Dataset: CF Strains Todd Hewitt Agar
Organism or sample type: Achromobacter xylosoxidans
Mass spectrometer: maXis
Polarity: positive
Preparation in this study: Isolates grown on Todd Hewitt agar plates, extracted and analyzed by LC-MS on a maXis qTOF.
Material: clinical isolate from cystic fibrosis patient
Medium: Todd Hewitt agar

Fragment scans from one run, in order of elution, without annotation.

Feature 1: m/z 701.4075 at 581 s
701.406 100
561.486 32
699.464 28
102.131 22
686.436 21
162.913 19
654.685 18
579.021 17
435.272 17
495.262 17

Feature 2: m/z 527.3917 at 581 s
527.394 100
399.043 47
114.103 18
471.529 17
248.802 17
95.087 16
507.613 16
151.040 15
525.540 15
181.081 15

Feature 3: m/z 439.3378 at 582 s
439.337 100
240.226 14
145.105 13
176.066 12
179.099 12
325.323 12
111.084 12
252.984 12
109.032 11
356.222 11

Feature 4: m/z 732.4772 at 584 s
687.440 100
732.466 49
688.445 34
672.446 25
686.442 23
184.070 22
591.524 16
568.871 12
689.439 12
589.517 12

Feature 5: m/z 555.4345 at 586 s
236.126 100
254.140 68
391.279 47
163.114 25
237.131 24
498.346 22
208.132 21
303.160 20
227.124 18
386.227 18

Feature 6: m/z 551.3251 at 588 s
551.326 100
391.279 9
107.051 7
463.118 6
236.127 6
87.051 6
468.473 6
207.108 6
117.089 6
381.252 6

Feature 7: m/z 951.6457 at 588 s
288.195 100
286.179 39
289.198 14
287.184 11
259.166 6
286.240 6
288.248 6
285.208 6
931.711 5
748.246 5

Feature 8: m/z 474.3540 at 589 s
474.353 100
361.190 34
362.225 33
472.332 25
323.143 19
249.060 17
305.133 16
363.231 16
471.327 13
197.088 12

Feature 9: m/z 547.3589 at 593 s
157.082 100
413.269 69
301.136 49
234.152 46
313.201 39
354.120 38
306.124 36
186.122 35
204.180 33
265.018 33

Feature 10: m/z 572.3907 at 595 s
572.388 100
266.133 55
248.129 26
512.376 26
460.271 25
202.122 22
249.128 21
569.430 20
203.122 20
317.171 20

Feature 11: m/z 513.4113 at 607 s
513.413 100
283.253 5
256.263 4
224.099 3
457.291 3
221.115 2
396.342 2
475.325 2
511.849 2
213.104 2

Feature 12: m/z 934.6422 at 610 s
693.369 100
471.238 80
637.299 75
527.300 72
749.425 60
750.426 49
581.237 48
638.301 44
528.302 43
934.643 42

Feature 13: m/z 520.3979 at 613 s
250.144 100
296.148 57
520.398 42
149.098 35
297.152 32
518.357 28
408.265 25
278.139 25
232.132 22
251.144 21

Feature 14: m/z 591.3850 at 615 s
591.385 100
531.373 54
419.243 39
480.260 39
533.377 36
479.261 35
211.059 28
207.135 28
310.313 26
552.364 26

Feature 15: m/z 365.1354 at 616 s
183.186 100
324.324 100
161.101 93
175.057 85
350.337 79
88.078 77
230.268 77
327.324 76
166.157 75
307.102 75

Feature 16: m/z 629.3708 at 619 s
629.373 100
627.425 25
145.084 14
411.142 14
197.082 14
627.366 14
185.110 14
371.147 13
385.222 13
265.189 13

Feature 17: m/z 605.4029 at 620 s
605.401 100
602.437 68
225.073 62
603.439 52
493.282 38
495.267 37
545.380 34
491.314 31
602.516 30
490.317 27

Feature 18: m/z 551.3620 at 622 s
551.356 100
127.152 40
548.390 39
127.121 31
261.191 30
282.275 29
342.232 29
357.156 29
251.203 28
315.092 25

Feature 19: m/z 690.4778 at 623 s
688.475 100
551.500 16
549.487 16
690.483 14
687.450 12
552.504 6
157.121 6
262.150 5
252.090 5
551.031 4

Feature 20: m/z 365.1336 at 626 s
284.293 100
143.109 65
123.121 60
145.106 57
306.159 54
363.189 54
166.162 53
294.866 51
162.064 50
349.326 50

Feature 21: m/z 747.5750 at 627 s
747.572 100
603.533 14
745.559 13
607.386 12
635.446 11
468.972 10
590.467 9
394.181 9
216.069 9
401.975 9

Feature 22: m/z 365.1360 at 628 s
184.173 100
294.222 95
168.112 87
149.134 85
213.999 84
258.151 84
183.184 82
205.119 72
326.343 71
259.155 66

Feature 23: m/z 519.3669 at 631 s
519.370 100
407.240 38
517.335 22
517.395 21
357.143 19
388.366 18
515.996 17
389.244 17
339.147 16
473.426 16

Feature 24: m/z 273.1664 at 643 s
175.063 100
147.067 33
188.067 32
146.062 17
189.074 14
148.092 13
217.181 11
148.071 9
202.086 9
172.080 8

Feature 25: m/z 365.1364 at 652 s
184.902 100
214.037 96
337.355 96
102.093 84
363.189 81
135.006 75
197.015 75
90.974 64
275.106 61
316.223 59

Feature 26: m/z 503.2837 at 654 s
503.280 100
501.408 20
457.279 19
149.045 15
428.406 14
248.266 14
301.223 14
143.125 13
191.142 13
467.415 13

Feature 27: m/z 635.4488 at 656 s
635.448 100
633.433 72
523.321 49
521.305 18
89.060 16
633.504 14
522.314 10
279.127 10
449.245 10
534.092 10

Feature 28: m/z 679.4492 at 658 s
677.409 100
661.437 45
605.373 42
677.457 39
549.310 33
550.310 32
663.446 25
623.375 18
677.561 17
493.247 16

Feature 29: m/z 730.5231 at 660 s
730.522 100
727.458 41
115.077 40
589.521 33
686.432 30
728.489 30
685.442 23
727.961 20
234.079 18
186.119 17

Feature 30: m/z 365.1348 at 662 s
305.151 100
227.079 99
100.112 93
183.186 84
198.872 84
184.168 80
320.166 80
88.072 75
319.132 74
184.887 72

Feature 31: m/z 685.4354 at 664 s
685.437 100
683.426 16
299.070 10
618.512 10
525.299 9
215.150 8
178.026 8
223.071 8
209.009 8
559.509 8

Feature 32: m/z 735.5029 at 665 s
735.501 100
239.089 35
733.491 33
733.531 31
221.082 18
732.586 18
563.352 14
257.103 14
193.081 13
240.095 13

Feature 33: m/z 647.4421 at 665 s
647.447 100
587.542 20
186.118 17
645.493 17
645.533 15
573.357 14
590.805 14
252.178 13
243.947 12
365.136 12

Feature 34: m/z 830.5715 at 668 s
830.572 100
828.548 26
157.122 19
291.208 19
313.323 18
173.126 18
323.168 17
397.241 17
247.108 16
193.114 16

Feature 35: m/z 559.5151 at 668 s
559.515 100
557.447 34
457.277 17
515.324 15
135.002 14
305.185 12
107.970 12
263.154 12
515.412 12
497.469 11

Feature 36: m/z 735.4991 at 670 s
735.497 100
239.089 62
733.484 33
288.190 25
733.990 24
733.535 21
554.527 19
242.283 17
205.108 17
286.174 17

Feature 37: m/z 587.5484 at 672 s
587.549 100
585.492 21
176.073 18
584.382 16
221.142 13
157.124 13
210.120 13
128.956 12
283.262 12
80.949 11

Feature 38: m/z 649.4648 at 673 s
649.465 100
647.444 81
537.335 29
213.076 26
535.321 11
365.195 10
646.444 10
214.078 9
539.345 9
646.513 8

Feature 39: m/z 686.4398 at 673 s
686.437 100
683.439 70
684.522 38
684.432 34
134.980 32
636.598 31
289.231 30
115.078 29
371.021 29
161.089 29

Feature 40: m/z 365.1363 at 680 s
191.073 100
285.302 90
143.087 81
192.149 81
162.047 78
192.198 74
212.139 67
324.326 67
363.338 64
168.076 59

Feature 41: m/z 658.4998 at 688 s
658.500 100
656.483 50
546.375 21
544.356 13
434.254 10
656.589 8
656.557 8
655.545 7
207.064 7
544.421 7

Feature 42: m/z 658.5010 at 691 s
658.502 100
546.372 23
656.486 16
434.251 9
225.079 6
544.362 5
435.259 5
547.387 5
549.335 4
75.075 4

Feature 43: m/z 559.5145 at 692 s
559.521 100
557.481 51
515.332 33
557.435 33
516.316 27
514.709 24
184.895 23
168.074 22
254.269 22
343.679 22

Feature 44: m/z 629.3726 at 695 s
629.371 100
369.184 11
459.331 11
109.101 9
148.093 9
565.917 9
558.624 9
291.215 8
343.229 8
312.293 8

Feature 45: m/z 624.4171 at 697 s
495.264 100
551.328 79
439.201 56
496.268 43
621.424 28
135.002 23
607.386 23
608.377 20
622.502 20
622.037 19

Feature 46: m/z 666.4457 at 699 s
629.375 100
663.479 53
664.473 32
664.546 30
117.090 27
424.270 27
551.327 27
510.560 26
177.128 25
526.987 24

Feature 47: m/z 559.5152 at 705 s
559.514 100
557.445 62
209.081 42
515.322 39
268.789 33
163.167 32
228.201 32
162.999 31
181.946 30
147.117 30

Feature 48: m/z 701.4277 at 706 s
701.427 100
699.452 29
430.277 19
219.119 18
511.301 18
118.089 17
245.100 17
615.227 17
197.113 16
650.410 16

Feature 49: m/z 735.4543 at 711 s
735.448 100
204.132 22
733.457 17
189.127 17
517.346 16
164.006 16
690.440 16
164.118 16
506.323 16
286.181 15

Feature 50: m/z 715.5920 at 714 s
130.159 100
586.435 66
530.378 58
474.313 27
587.445 27
531.378 26
475.308 21
131.164 20
577.524 19
175.133 16

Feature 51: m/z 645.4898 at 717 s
608.415 100
243.099 10
419.184 9
186.125 8
643.385 8
129.089 8
175.133 8
124.086 8
535.350 7
203.130 7

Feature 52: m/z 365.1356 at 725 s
127.038 100
264.330 88
363.258 87
293.166 85
163.000 81
162.050 78
184.176 78
308.900 78
90.976 76
323.151 71

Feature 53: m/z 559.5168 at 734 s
559.520 100
557.439 23
515.326 22
557.482 21
134.095 21
125.023 18
278.208 17
284.822 15
499.380 15
158.966 14

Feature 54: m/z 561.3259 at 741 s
561.320 100
559.379 52
559.518 51
371.166 27
316.131 26
134.999 25
176.064 25
515.315 21
559.436 18
324.900 18

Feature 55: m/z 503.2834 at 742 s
503.283 100
457.276 26
501.420 26
501.372 20
501.291 17
459.290 17
373.188 14
500.543 14
135.001 14
211.046 14

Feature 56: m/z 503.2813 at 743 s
503.283 100
457.277 33
399.228 32
282.278 23
80.963 18
399.854 17
411.273 17
229.103 16
232.061 16
130.162 16

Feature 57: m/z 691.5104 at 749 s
691.510 100
689.508 63
579.393 22
131.035 16
158.962 15
279.173 15
200.119 14
689.451 14
191.135 14
580.381 13

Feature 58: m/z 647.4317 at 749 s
645.491 100
215.138 65
577.472 59
245.172 48
560.115 47
291.213 42
186.119 41
419.235 39
588.955 39
645.507 38

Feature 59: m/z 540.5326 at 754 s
540.532 100
135.006 32
537.249 31
162.049 27
497.435 27
216.921 23
283.285 23
475.027 21
538.338 20
284.262 20

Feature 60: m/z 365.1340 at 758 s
162.050 100
238.289 96
110.093 95
158.961 82
233.034 77
323.175 77
98.099 75
88.074 62
161.015 62
206.017 58

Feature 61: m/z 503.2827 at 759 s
503.282 100
501.372 31
287.155 15
415.291 15
399.234 15
253.119 15
458.263 15
107.972 14
500.533 14
176.073 13

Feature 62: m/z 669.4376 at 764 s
669.440 100
311.292 22
233.177 18
300.285 17
255.164 16
667.620 16
123.050 15
177.115 15
152.046 13
186.137 13

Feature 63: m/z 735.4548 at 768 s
735.447 100
733.552 26
186.118 14
61.929 13
539.444 13
583.219 13
733.609 13
184.076 12
210.114 12
733.669 12

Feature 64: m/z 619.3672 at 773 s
619.365 100
617.440 20
373.945 18
617.466 17
157.172 17
243.281 16
576.385 16
479.249 16
158.967 15
365.281 15

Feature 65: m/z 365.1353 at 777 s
226.956 100
363.220 96
363.163 78
319.200 74
365.140 63
232.173 38
350.166 37

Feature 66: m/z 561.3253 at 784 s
559.383 100
561.331 95
559.514 76
558.532 24
183.090 22
324.156 20
401.326 20
170.960 18
480.045 17
519.275 16

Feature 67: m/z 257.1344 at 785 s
175.063 100
147.067 56
188.071 24
104.049 21
132.043 20
133.051 19
152.114 18
93.057 13
172.077 12
176.068 12

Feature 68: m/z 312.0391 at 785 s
175.064 100
190.153 52
200.071 49
176.031 48
268.267 47
268.297 46
310.207 43
271.076 42
188.071 41
272.144 40

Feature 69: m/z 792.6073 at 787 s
130.159 100
663.452 21
551.328 19
607.394 15
131.162 15
538.395 14
790.625 10
552.327 10
412.219 9
641.514 9

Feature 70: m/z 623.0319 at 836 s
623.028 100
540.009 58
455.977 56
329.947 52
546.754 44
105.986 44
155.122 43
456.857 43
252.238 42
250.187 42
